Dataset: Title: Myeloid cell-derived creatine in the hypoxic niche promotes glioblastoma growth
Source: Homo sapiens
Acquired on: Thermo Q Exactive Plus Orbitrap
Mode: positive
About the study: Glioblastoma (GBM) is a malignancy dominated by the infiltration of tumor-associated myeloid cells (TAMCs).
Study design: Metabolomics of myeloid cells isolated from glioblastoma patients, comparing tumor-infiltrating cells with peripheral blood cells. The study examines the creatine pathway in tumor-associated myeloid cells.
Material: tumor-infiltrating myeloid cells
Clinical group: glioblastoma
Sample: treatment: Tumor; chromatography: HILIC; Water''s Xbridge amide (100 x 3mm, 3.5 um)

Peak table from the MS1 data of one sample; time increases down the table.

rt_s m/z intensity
582 305.9652 1.7e5
582 436.8085 1.6e5
582 108.0681 1.5e5
582 358.8341 1.1e5
582 124.9227 1.1e5
582 490.8828 9.9e4
582 116.8908 9.7e4
582 312.8078 9.4e4
582 412.7640 8.6e4
582 193.9981 8.2e4
582 208.0137 8.0e4
582 536.7845 7.5e4
584 274.9096 4.3e5
584 374.8266 4.2e5
584 280.9494 3.8e5
584 140.9174 3.6e5
584 136.9325 2.9e5
584 416.8949 2.8e5
584 234.9294 2.7e5
584 434.8666 2.3e5
584 318.8991 2.1e5
584 392.9061 1.9e5
584 136.9489 1.9e5
584 472.7851 1.6e5
584 726.7777 1.5e5
584 348.7843 1.5e5
584 177.9665 1.4e5
584 192.9065 1.4e5
584 438.7878 1.4e5
584 396.0218 1.3e5
584 212.8517 1.2e5
584 350.7819 1.2e5
584 416.8763 1.2e5
584 136.8966 1.2e5
584 191.9822 1.1e5
584 276.9076 9.4e4
584 84.0807 8.9e4
584 281.0895 8.2e4
584 614.8087 7.9e4
584 189.0522 7.9e4
